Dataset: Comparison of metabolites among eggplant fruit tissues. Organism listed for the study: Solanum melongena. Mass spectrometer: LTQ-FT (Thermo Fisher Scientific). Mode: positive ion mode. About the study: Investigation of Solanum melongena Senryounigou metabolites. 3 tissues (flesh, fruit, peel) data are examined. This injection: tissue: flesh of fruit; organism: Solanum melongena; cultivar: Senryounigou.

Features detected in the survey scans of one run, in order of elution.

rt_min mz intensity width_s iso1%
30.25 679.365 1.9e3 22 47
30.25 679.271 1.7e3 13 -
30.25 540.959 6.0e2 27 -
30.29 1124.707 1.8e3 50 -
30.29 304.641 1.5e3 226 -
30.29 188.017 9.4e2 97 -
30.29 811.330 6.5e2 122 -
30.34 198.186 1.1e3 35 -
30.34 469.341 8.9e2 53 -
30.34 540.927 7.6e2 13 -
30.39 1119.777 1.7e3 64 -
30.39 811.375 1.2e3 16 -
30.43 1119.645 9.5e2 48 -
30.43 609.218 5.8e2 64 -
30.47 550.314 2.3e3 19 -
30.47 376.019 2.0e3 29 -
30.47 377.032 6.9e2 51 -
30.52 1123.553 1.0e3 70 -
30.52 559.343 6.3e2 16 -
30.56 266.232 2.3e3 27 -
30.56 378.016 1.9e3 29 -
30.56 1132.706 1.1e3 38 -
30.60 380.022 1.1e3 103 -
30.60 1101.822 1.0e3 158 -
30.60 280.248 8.0e2 27 -
30.60 810.309 5.5e2 43 -
30.65 379.044 9.5e2 67 -
30.65 811.352 8.6e2 35 -
30.65 1124.776 7.8e2 48 -
30.65 625.291 6.1e2 40 -
30.70 541.281 2.1e3 16 -
30.70 470.358 1.6e3 40 -
30.70 536.334 1.3e3 16 -
30.70 540.926 8.2e2 11 -
30.70 1103.787 8.2e2 24 -
30.74 1134.747 1.2e3 43 -
30.74 679.365 8.6e2 27 -
30.74 696.393 7.2e2 19 -
30.79 697.363 2.5e3 19 -
30.79 811.463 8.1e2 46 -
